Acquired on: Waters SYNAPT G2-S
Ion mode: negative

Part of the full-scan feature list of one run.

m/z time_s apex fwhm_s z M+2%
712.227 389 3.4e3 6 1 -
1187.526 389 3.4e3 4 1 -
515.320 389 3.0e3 5 1 -
854.217 389 2.8e3 9 1 14
708.373 389 2.2e3 4 1 -
626.296 389 2.1e3 9 - -
780.213 389 1.9e3 9 1 -
515.412 389 1.6e3 4 - -
848.200 389 1.6e3 8 - -
515.349 389 1.5e3 7 - -
614.206 389 1.5e3 4 1 27
226.109 389 1.3e3 4 - -
515.228 389 1.2e3 9 - -
1067.524 389 1.2e3 4 1 -
515.436 389 1.1e3 4 - -
734.213 389 1.0e3 9 - -
708.214 389 1.0e3 9 1 -
515.189 389 1.0e3 5 - -
516.220 389 9.5e2 7 - -
802.200 389 8.1e2 8 - -
515.166 389 7.7e2 5 1 -
515.455 389 7.4e2 3 - -
516.378 389 7.2e2 7 - -
515.023 389 6.9e2 6 2 -
682.194 389 6.9e2 8 - -
515.057 389 6.7e2 5 - -
515.147 389 5.2e2 7 - -
281.248 389 4.8e2 31 - -
516.203 389 4.8e2 7 - -
514.929 389 4.7e2 6 - -
516.239 389 4.6e2 11 - -
514.791 389 4.5e2 6 - -
515.116 389 4.3e2 6 3 -
634.236 389 4.2e2 7 - -
681.189 389 4.2e2 7 - -
515.590 389 3.8e2 8 - -
613.200 389 3.5e2 6 - -
239.090 390 2.2e3 4 - -
776.200 390 9.1e2 10 - -
916.190 390 6.7e2 6 - -
654.197 390 6.2e2 10 1 47
515.240 390 6.0e2 9 3 -
153.093 390 4.9e2 6 - -
500.271 390 4.8e2 6 - -
516.403 390 4.0e2 7 - -
314.196 391 6.3e2 5 - -
297.134 391 5.2e2 5 - -
360.148 392 1.6e3 5 - -
165.979 392 1.4e3 5 - -
783.434 392 1.1e3 4 1 -
236.095 392 6.2e2 4 - -
600.331 392 4.0e2 4 - -
356.218 393 2.3e3 4 - -
255.114 393 6.5e2 7 - -
301.118 393 5.0e2 7 - -
399.201 393 4.3e2 39 - -
209.039 395 2.7e3 6 - -
852.203 395 1.8e3 10 - -
365.233 395 1.8e3 5 - -
534.248 395 1.1e3 5 1 -
732.196 395 9.1e2 10 1 -
530.277 395 8.1e2 6 1 -
433.220 395 7.6e2 6 - -
638.211 395 6.6e2 5 - -
800.186 395 6.5e2 9 - -
790.532 395 5.3e2 10 - -
584.259 395 3.6e2 8 - -
150.002 396 3.3e3 5 - -
596.222 396 1.4e3 6 1 -
664.205 396 7.9e2 7 - -
550.214 396 5.1e2 8 - -
332.135 396 4.9e2 11 - -
864.467 396 4.7e2 7 - -
1061.474 396 4.0e2 7 - -
513.218 396 4.0e2 7 - -
988.179 396 3.9e2 8 - -
854.202 396 3.7e2 7 - -
265.106 397 9.9e2 6 - -
178.051 397 9.5e2 5 - -
465.187 397 6.5e2 6 - -
586.856 397 3.6e2 21 - -
566.276 398 3.4e3 3 1 -
335.100 398 1.1e3 3 - -
403.089 398 9.7e2 3 - -
349.200 398 5.0e2 7 - -
350.202 398 4.9e2 5 - -
710.212 399 1.6e3 5 1 -
269.139 399 1.2e3 5 - -
186.113 399 1.2e3 4 - -
583.251 399 9.3e2 5 - -
380.170 399 8.1e2 7 - -
513.196 399 6.8e2 10 - -
853.209 399 6.6e2 7 - -
1116.513 399 5.5e2 7 - -
255.054 399 5.3e2 7 - -
846.187 399 5.2e2 10 - -
285.125 399 4.4e2 4 - -
512.851 399 4.3e2 8 - -
193.088 399 4.2e2 17 - -
293.142 399 4.2e2 9 - -
652.185 399 3.7e2 8 - -
164.927 399 3.4e2 21 - -
570.226 400 2.8e3 4 1 42
642.224 400 1.9e3 7 1 -
920.190 400 1.1e3 4 1 -
379.213 400 1.1e3 8 - -
778.200 400 9.4e2 3 1 -
624.282 400 8.8e2 3 - -
612.192 400 7.4e2 4 - -
680.180 400 5.2e2 6 - -
774.184 400 4.8e2 8 - -
447.201 400 3.7e2 7 - -
358.224 401 1.2e3 5 - -
356.207 401 1.2e3 4 - -
279.123 401 4.8e2 6 - -
245.140 401 3.5e2 7 - -
309.101 402 2.2e3 4 - -
301.118 402 2.0e3 6 - -
260.093 402 1.6e3 3 - -
803.560 402 1.4e3 19 - -
239.090 402 8.4e2 9 - -
742.536 402 8.0e2 18 - -
151.027 402 4.8e2 6 - -
427.070 402 4.7e2 6 - -
380.177 402 4.0e2 9 - -
301.121 403 1.5e3 6 - -
273.062 403 8.9e2 25 - -
350.161 403 8.7e2 6 - -
542.278 403 8.1e2 4 - -
361.202 403 4.2e2 8 - -
178.067 403 3.5e2 5 - -
224.093 404 2.8e3 4 - -
139.113 404 2.7e3 6 - -
511.254 404 2.6e3 4 - -
417.074 404 2.2e3 5 - -
268.083 404 2.0e3 4 - -
333.170 404 1.9e3 11 1 -
349.088 404 1.7e3 3 - -
238.109 404 1.4e3 4 - -
579.242 404 1.2e3 6 - -
151.113 404 1.1e3 4 - -
537.305 404 1.0e3 4 1 -
325.126 404 9.3e2 7 - -
517.201 404 8.4e2 5 - -
246.075 404 6.1e2 4 - -
286.111 404 5.6e2 4 - -
900.559 404 5.3e2 9 1 -
360.239 405 2.7e3 7 - -
178.051 405 1.8e3 5 - -
365.053 405 1.6e3 5 - -
171.103 405 1.6e3 9 - -
169.124 405 1.5e3 6 - -
371.070 405 1.3e3 5 - -
738.506 405 9.2e2 13 - -
553.049 405 8.6e2 5 - -
433.038 405 7.2e2 5 - -
409.259 405 4.3e2 8 - -
125.097 405 4.0e2 5 - -
878.594 405 4.0e2 21 - -
320.150 405 3.8e2 7 - -
167.107 405 3.6e2 7 - -
492.240 407 3.4e3 8 1 -
378.917 407 1.3e3 24 - -
560.228 407 6.1e2 7 - -
308.099 407 5.4e2 9 - -
564.259 408 2.0e3 6 1 -
316.122 408 1.6e3 4 - -
494.257 408 1.5e3 5 1 -
413.037 408 7.0e2 7 - -
549.294 408 4.8e2 9 - -
792.547 408 4.1e2 34 - -
743.540 408 3.4e2 20 - -
361.139 409 1.7e3 8 - -
876.409 409 1.5e3 5 - -
612.280 409 1.2e3 3 - -
912.385 409 6.1e2 4 - -
878.582 409 4.7e2 12 - -
898.482 409 4.4e2 26 1 -
739.507 409 4.4e2 19 - -
804.565 409 3.9e2 9 - -
926.571 409 3.8e2 22 - -
924.556 409 3.8e2 29 1 -
335.101 410 3.1e3 4 - -
852.562 410 8.7e2 12 1 -
379.212 410 8.5e2 3 - -
828.569 410 8.4e2 16 1 -
827.559 410 7.5e2 26 - -
870.544 410 6.3e2 7 - -
561.307 410 4.3e2 4 - -
356.153 411 1.5e3 3 - -
823.394 411 1.4e3 3 - -
830.491 411 1.2e3 14 - -
159.103 411 9.5e2 3 - -
791.540 411 8.3e2 14 - -
209.084 411 6.8e2 4 - -
257.138 411 4.8e2 4 - -
386.254 411 3.8e2 22 - -
551.317 411 3.4e2 10 - -
357.142 411 3.4e2 11 - -
770.235 412 3.5e3 4 1 -
